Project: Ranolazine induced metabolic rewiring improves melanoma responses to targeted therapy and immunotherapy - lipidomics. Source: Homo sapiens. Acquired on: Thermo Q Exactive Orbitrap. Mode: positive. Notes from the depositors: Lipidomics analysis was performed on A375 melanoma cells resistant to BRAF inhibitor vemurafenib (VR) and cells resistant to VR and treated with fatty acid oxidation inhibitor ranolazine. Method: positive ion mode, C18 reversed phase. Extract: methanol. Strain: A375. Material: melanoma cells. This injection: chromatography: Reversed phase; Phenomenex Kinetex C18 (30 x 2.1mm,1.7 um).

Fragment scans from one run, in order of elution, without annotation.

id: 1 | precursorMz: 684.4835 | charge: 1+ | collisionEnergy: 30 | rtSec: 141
m=59.0613 h=4
m=88.1128 h=100
m=92.1046 h=4

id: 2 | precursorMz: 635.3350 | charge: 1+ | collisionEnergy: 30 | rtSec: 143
m=59.0613 h=97
m=67.0589 h=27
m=73.0571 h=36
m=92.1028 h=100
m=107.1325 h=33
m=123.9500 h=40
m=130.0773 h=43
m=136.1366 h=32
m=337.3586 h=40
m=467.9195 h=40
m=599.7593 h=45
m=635.3281 h=66

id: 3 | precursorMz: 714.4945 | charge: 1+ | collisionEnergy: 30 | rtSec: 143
m=59.0612 h=5
m=71.9606 h=5
m=92.1025 h=16
m=118.1231 h=100
m=158.8925 h=5
m=565.2173 h=6

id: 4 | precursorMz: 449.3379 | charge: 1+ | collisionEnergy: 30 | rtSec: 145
m=59.0614 h=100
m=92.1035 h=3

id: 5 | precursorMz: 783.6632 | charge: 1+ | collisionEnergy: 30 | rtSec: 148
m=59.0614 h=100
m=92.1026 h=67
m=127.0366 h=12
m=220.9370 h=11
m=258.7989 h=11
m=280.3217 h=13
m=313.9319 h=11
m=375.3344 h=11
m=387.1120 h=15
m=489.7546 h=12

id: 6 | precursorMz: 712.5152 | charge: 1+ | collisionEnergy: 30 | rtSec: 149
m=88.1129 h=100
m=92.1040 h=21
m=348.0402 h=8
m=429.0797 h=6

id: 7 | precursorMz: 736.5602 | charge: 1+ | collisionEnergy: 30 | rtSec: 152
m=86.0972 h=5
m=92.1026 h=10
m=139.9005 h=2
m=184.0736 h=100
m=551.5012 h=4
m=678.5088 h=4
m=705.8706 h=2
m=715.9182 h=3

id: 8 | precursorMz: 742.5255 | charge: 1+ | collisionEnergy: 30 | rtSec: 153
m=59.0614 h=2
m=76.0765 h=3
m=86.0971 h=3
m=92.1009 h=4
m=92.1063 h=3
m=101.1208 h=3
m=118.0875 h=3
m=118.1231 h=100
m=184.0740 h=2

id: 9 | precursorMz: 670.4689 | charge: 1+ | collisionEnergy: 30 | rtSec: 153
m=59.0413 h=46
m=59.0613 h=74
m=67.0165 h=43
m=74.0973 h=82
m=91.0548 h=100
m=92.1001 h=78
m=92.1060 h=80

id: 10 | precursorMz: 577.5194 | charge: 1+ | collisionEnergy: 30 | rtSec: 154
m=55.0552 h=24
m=57.0709 h=78
m=59.0614 h=30
m=67.0551 h=34
m=69.0708 h=64
m=71.0864 h=67
m=81.0707 h=66
m=83.0863 h=61
m=85.1020 h=47
m=92.1043 h=10
m=93.0702 h=10
m=95.0862 h=100
m=97.1020 h=54
m=109.1016 h=58
m=111.1177 h=14
m=121.1017 h=31
m=123.1173 h=20
m=135.1170 h=22
m=137.1324 h=14
m=239.2365 h=10
m=265.2534 h=18
m=577.5188 h=91

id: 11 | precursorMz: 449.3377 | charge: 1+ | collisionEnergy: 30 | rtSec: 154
m=54.0096 h=3
m=59.0613 h=100
m=68.9927 h=4
m=72.9386 h=3
m=92.1000 h=6
m=92.1055 h=7
m=242.1983 h=4

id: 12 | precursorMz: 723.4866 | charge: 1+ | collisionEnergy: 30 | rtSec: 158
m=59.0614 h=100
m=59.9980 h=8
m=92.1029 h=34
m=184.0739 h=43
m=436.8064 h=13

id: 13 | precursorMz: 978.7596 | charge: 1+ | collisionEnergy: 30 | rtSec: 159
m=69.0707 h=31
m=81.0707 h=75
m=92.1004 h=74
m=93.0705 h=54
m=95.0861 h=100
m=97.1016 h=27
m=98.0737 h=27
m=99.0811 h=33
m=109.1017 h=56
m=111.0814 h=27
m=113.0966 h=35
m=121.1015 h=56
m=121.9888 h=28
m=133.1019 h=33
m=241.8835 h=26
m=253.9543 h=31
m=277.2160 h=88
m=283.8733 h=30
m=305.3015 h=34
m=342.2118 h=27
m=462.4788 h=29

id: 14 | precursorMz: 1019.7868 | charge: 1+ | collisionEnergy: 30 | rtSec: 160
m=76.1014 h=66
m=77.0495 h=65
m=87.0463 h=57
m=180.1453 h=66
m=262.0426 h=67
m=360.2446 h=100
m=432.8634 h=77
m=972.7197 h=71

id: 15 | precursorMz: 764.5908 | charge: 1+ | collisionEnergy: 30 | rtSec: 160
m=86.0972 h=5
m=184.0735 h=100

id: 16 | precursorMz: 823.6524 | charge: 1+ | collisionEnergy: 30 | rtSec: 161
m=86.0972 h=5
m=92.1043 h=5
m=125.0002 h=2
m=184.0736 h=100
m=706.5367 h=4

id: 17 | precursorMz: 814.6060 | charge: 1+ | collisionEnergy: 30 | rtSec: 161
m=57.0708 h=4
m=65.9060 h=3
m=67.0550 h=3
m=86.0972 h=4
m=92.1023 h=9
m=125.0001 h=3
m=145.0150 h=2
m=184.0735 h=100
m=629.5484 h=11
m=705.9550 h=3

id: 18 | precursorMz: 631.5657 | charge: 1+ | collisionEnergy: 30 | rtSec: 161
m=57.0707 h=50
m=59.0615 h=43
m=67.0552 h=73
m=69.0707 h=53
m=71.0864 h=56
m=81.0706 h=89
m=83.0862 h=57
m=85.1019 h=45
m=92.1025 h=25
m=93.0705 h=33
m=95.0864 h=100
m=97.1012 h=27
m=109.1017 h=66
m=111.1171 h=25
m=132.9600 h=19
m=341.3039 h=22
m=363.2929 h=21
m=407.3427 h=21
m=631.5626 h=52

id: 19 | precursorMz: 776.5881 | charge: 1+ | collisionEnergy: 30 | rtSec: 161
m=57.0709 h=3
m=71.0866 h=4
m=86.0971 h=6
m=109.1020 h=4
m=125.0004 h=4
m=127.9216 h=3
m=184.0734 h=100
m=306.8673 h=3
m=317.2011 h=3
m=591.5362 h=15

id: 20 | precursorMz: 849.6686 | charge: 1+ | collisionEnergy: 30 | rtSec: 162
m=86.0974 h=6
m=92.1001 h=5
m=92.1068 h=3
m=184.0735 h=100
m=732.5521 h=2

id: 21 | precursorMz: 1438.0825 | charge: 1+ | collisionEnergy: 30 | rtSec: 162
m=124.9999 h=3
m=184.0735 h=100
m=706.5333 h=3

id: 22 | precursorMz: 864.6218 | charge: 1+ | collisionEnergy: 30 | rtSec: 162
m=86.0972 h=5
m=92.1039 h=5
m=125.0002 h=2
m=184.0735 h=100
m=185.0769 h=5

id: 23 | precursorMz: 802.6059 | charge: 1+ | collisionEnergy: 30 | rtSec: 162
m=86.0974 h=3
m=92.1045 h=26
m=136.1532 h=4
m=184.0734 h=100
m=219.1749 h=12
m=220.1779 h=6
m=227.7950 h=4
m=392.3757 h=4
m=483.6569 h=4
m=595.8925 h=4
m=643.0960 h=4

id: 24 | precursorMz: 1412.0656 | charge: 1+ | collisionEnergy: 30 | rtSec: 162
m=118.0882 h=7
m=184.0736 h=100
m=198.1410 h=7
m=382.0833 h=8

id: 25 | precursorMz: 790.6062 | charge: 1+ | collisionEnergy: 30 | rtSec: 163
m=86.0972 h=5
m=184.0735 h=100
m=605.5505 h=6

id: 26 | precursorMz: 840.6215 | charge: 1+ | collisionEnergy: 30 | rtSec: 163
m=86.0971 h=6
m=92.1031 h=11
m=184.0735 h=100
m=251.0333 h=2
m=577.4964 h=2
m=655.5652 h=4
m=782.5723 h=2

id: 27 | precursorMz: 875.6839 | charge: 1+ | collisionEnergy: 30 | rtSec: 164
m=86.0972 h=6
m=92.1013 h=6
m=184.0735 h=100
m=758.5705 h=3

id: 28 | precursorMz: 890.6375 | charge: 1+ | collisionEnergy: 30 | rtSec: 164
m=86.0973 h=6
m=92.1047 h=4
m=125.0001 h=2
m=184.0735 h=100
m=185.0762 h=2

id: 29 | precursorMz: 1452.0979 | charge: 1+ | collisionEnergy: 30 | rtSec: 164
m=184.0735 h=100
m=219.9218 h=6
m=405.2131 h=7
m=619.9682 h=6
m=1025.5729 h=7

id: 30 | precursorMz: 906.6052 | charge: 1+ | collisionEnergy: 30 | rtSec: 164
m=92.0991 h=31
m=92.1053 h=100
m=95.0863 h=26
m=150.8596 h=17
m=300.6920 h=17
m=341.3054 h=29
m=389.2239 h=18
m=428.3873 h=19
m=445.3315 h=20
m=469.9742 h=20
m=502.3266 h=19
m=510.4211 h=17
m=568.3173 h=17
m=629.5479 h=42

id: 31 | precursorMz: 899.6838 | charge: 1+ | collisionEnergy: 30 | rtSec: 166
m=92.1009 h=23
m=92.1061 h=13
m=134.0927 h=9
m=157.1475 h=9
m=184.0737 h=100
m=441.0565 h=10
m=693.1328 h=11
m=883.2205 h=10

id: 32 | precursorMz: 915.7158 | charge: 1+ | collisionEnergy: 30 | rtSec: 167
m=92.1049 h=15
m=154.0494 h=7
m=184.0733 h=100
m=216.7618 h=7
m=259.8881 h=7
m=283.8810 h=7
m=538.9359 h=7
m=556.7278 h=7

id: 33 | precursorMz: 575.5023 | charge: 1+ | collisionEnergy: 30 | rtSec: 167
m=59.0614 h=100
m=95.0864 h=60
m=109.1018 h=48
m=135.1178 h=51
m=152.1416 h=52
m=168.0379 h=56
m=538.7760 h=65
m=575.5061 h=79

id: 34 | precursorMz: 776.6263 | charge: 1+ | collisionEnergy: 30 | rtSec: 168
m=60.0816 h=2
m=86.0971 h=7
m=92.1023 h=8
m=124.9996 h=2
m=184.0289 h=2
m=184.0736 h=100
m=186.0784 h=2
m=279.9170 h=2
m=396.0488 h=2
m=457.2517 h=2
m=653.8061 h=2

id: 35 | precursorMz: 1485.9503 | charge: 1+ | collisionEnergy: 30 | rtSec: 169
m=116.0274 h=23
m=184.0739 h=100
m=186.0767 h=38
m=204.0867 h=74
m=264.2679 h=48
m=278.6941 h=26
m=406.2440 h=22
m=477.5599 h=23
m=500.2931 h=24
m=584.9688 h=28
m=822.9808 h=27
m=953.7789 h=25

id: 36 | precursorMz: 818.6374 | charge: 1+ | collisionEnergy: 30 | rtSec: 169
m=86.0972 h=6
m=184.0735 h=100

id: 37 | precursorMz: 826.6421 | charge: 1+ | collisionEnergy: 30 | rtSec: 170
m=86.0971 h=10
m=92.1027 h=40
m=183.1591 h=8
m=184.0734 h=100
m=253.0323 h=8
m=306.2810 h=9
m=564.8228 h=8
m=748.0327 h=8

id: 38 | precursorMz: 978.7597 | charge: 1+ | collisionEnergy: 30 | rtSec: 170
m=134.9169 h=68
m=189.2135 h=81
m=350.0440 h=91
m=494.3900 h=92
m=574.8625 h=90
m=783.3066 h=85
m=874.3094 h=100
m=931.6304 h=97

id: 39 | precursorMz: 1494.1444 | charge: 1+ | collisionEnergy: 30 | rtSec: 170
m=125.0001 h=4
m=184.0736 h=100
m=185.0769 h=3
m=734.5656 h=3
m=760.5792 h=2

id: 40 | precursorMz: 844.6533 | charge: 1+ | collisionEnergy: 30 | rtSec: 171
m=86.0971 h=6
m=125.0005 h=2
m=184.0736 h=100

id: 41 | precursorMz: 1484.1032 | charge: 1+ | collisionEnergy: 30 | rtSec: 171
m=105.9125 h=2
m=125.0000 h=5
m=184.0736 h=100
m=185.0773 h=3
m=354.3674 h=2
m=377.1476 h=2
m=648.6572 h=3
m=760.5854 h=4
m=949.5009 h=3
m=1041.7683 h=3
m=1113.7145 h=2

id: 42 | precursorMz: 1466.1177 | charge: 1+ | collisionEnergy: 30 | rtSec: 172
m=132.0142 h=7
m=184.0733 h=100
m=237.2797 h=8
m=350.7741 h=8
m=613.7279 h=10
m=655.0424 h=9
m=669.4808 h=10
m=765.0376 h=10
m=1332.1184 h=10
m=1350.8070 h=10

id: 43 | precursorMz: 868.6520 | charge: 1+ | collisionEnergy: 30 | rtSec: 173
m=68.0595 h=2
m=72.9080 h=2
m=86.0972 h=6
m=92.1002 h=7
m=92.1062 h=4
m=184.0735 h=100
m=286.3055 h=2
m=414.3052 h=3
m=464.2080 h=3
m=533.4496 h=3
m=575.0698 h=3
m=612.2120 h=3

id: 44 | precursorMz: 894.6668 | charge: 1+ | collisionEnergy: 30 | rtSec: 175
m=86.0973 h=6
m=92.0948 h=6
m=92.0998 h=22
m=92.1062 h=22
m=155.9994 h=5
m=184.0735 h=100
m=416.8082 h=8
m=470.4441 h=6

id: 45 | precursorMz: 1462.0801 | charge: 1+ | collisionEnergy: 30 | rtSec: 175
m=184.0733 h=100
m=253.9729 h=19
m=429.8987 h=18
m=577.5164 h=40
m=603.5329 h=37
m=1030.8210 h=19
m=1255.8093 h=25

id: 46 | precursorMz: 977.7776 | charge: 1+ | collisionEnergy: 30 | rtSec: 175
m=67.9223 h=69
m=90.0980 h=75
m=122.1311 h=69
m=170.8778 h=86
m=178.9920 h=77
m=272.8888 h=80
m=409.9332 h=80
m=427.8972 h=92
m=428.0094 h=76
m=507.2739 h=91
m=877.6284 h=100
m=933.5699 h=87

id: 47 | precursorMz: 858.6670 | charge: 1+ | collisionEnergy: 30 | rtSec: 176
m=67.0583 h=6
m=72.9327 h=6
m=82.9082 h=6
m=86.0972 h=7
m=184.0736 h=100
m=264.9677 h=5
m=270.2691 h=6
m=313.8657 h=6
m=375.7209 h=7
m=516.2576 h=6

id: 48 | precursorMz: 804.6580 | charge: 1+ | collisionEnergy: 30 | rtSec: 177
m=86.0972 h=5
m=92.1006 h=4
m=92.1062 h=3
m=184.0735 h=100
m=746.5909 h=2

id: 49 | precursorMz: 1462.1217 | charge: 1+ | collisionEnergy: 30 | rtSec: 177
m=139.0264 h=6
m=184.0735 h=100
m=218.7615 h=6
m=404.1487 h=6
m=449.3787 h=6
m=519.3165 h=6
m=573.5812 h=6
m=590.6719 h=7
m=622.8729 h=6
m=1336.9771 h=10

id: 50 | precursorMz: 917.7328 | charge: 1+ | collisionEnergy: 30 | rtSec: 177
m=92.0999 h=12
m=92.1054 h=14
m=162.8513 h=8
m=184.0736 h=100
m=262.9225 h=7
m=299.1618 h=7
m=306.0064 h=7
m=315.1654 h=7

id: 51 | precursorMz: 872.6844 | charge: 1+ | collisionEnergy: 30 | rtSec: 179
m=86.0972 h=4
m=92.1016 h=13
m=125.0001 h=2
m=184.0736 h=100
m=246.0065 h=2
m=480.1875 h=3

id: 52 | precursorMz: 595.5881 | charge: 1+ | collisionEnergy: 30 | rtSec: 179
m=59.0614 h=100
m=82.9510 h=4
m=194.0429 h=5
m=223.2316 h=4
m=394.2679 h=5
m=493.3636 h=5

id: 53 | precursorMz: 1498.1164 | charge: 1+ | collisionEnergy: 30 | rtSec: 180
m=184.0739 h=100
m=550.3439 h=24
m=605.5502 h=86
m=709.7529 h=23

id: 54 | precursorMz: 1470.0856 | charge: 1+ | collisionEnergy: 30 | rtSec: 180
m=123.3200 h=80
m=151.4215 h=76
m=184.0734 h=80
m=202.5843 h=65
m=216.6225 h=61
m=223.3616 h=73
m=448.0251 h=82
m=605.5479 h=100

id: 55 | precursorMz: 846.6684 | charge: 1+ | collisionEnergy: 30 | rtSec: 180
m=86.0972 h=4
m=92.1015 h=2
m=184.0736 h=100
m=185.0778 h=2
m=788.6091 h=2

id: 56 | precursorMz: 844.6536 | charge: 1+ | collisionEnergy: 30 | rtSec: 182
m=86.0971 h=7
m=92.1044 h=2
m=184.0736 h=100

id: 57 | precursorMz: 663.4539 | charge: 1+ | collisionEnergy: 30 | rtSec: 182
m=55.0298 h=5
m=57.0709 h=5
m=92.1028 h=2
m=327.0778 h=6
m=383.1407 h=20
m=439.2036 h=49
m=495.2663 h=100
m=551.3292 h=39
m=607.3917 h=11

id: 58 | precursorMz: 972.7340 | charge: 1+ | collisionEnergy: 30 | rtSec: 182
m=70.0284 h=2
m=75.0083 h=2
m=85.0292 h=2
m=92.1023 h=10
m=98.9733 h=3
m=243.2168 h=2
m=250.2533 h=3
m=252.2685 h=10
m=262.2534 h=29
m=264.2686 h=100
m=273.8744 h=2
m=282.2782 h=14
m=334.3013 h=3
m=612.6047 h=6
m=630.6154 h=9

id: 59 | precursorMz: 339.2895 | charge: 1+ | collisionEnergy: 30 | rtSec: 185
m=67.0550 h=59
m=69.0705 h=74
m=78.9648 h=36
m=81.0707 h=78
m=83.0862 h=100
m=92.0997 h=80
m=92.1053 h=82
m=95.0862 h=96
m=97.1019 h=46
m=107.0859 h=40
m=109.1014 h=38
m=121.1015 h=85
m=123.1172 h=40
m=137.9745 h=34
m=153.9065 h=36
m=339.2889 h=61

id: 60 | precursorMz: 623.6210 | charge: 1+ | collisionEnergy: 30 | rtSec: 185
m=59.0614 h=100
m=264.2685 h=4

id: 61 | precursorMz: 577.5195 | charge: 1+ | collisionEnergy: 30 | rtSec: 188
m=55.0551 h=21
m=57.0709 h=81
m=59.0613 h=25
m=67.0552 h=35
m=69.0707 h=60
m=71.0864 h=69
m=81.0707 h=73
m=83.0863 h=68
m=85.1019 h=45
m=93.0707 h=17
m=95.0862 h=100
m=97.1018 h=45
m=109.1017 h=53
m=121.1014 h=21
m=123.1174 h=28
m=135.1165 h=18
m=149.1328 h=17
m=236.2378 h=17
m=237.2410 h=16
m=264.2685 h=13
m=265.2742 h=14
m=577.5189 h=88

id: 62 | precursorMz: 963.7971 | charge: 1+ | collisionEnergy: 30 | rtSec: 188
m=85.9352 h=40
m=92.1020 h=100
m=135.1576 h=30
m=159.8943 h=34
m=428.4321 h=36
m=533.6166 h=35
m=547.8248 h=36
m=554.5289 h=44
m=741.8797 h=37

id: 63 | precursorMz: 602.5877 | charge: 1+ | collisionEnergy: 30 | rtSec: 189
m=59.0773 h=3
m=67.0552 h=4
m=81.0706 h=5
m=95.0861 h=4
m=127.0247 h=4
m=179.0520 h=5
m=212.0050 h=5
m=236.2372 h=41
m=250.2513 h=9
m=262.2532 h=100
m=264.2685 h=12
m=280.2639 h=13
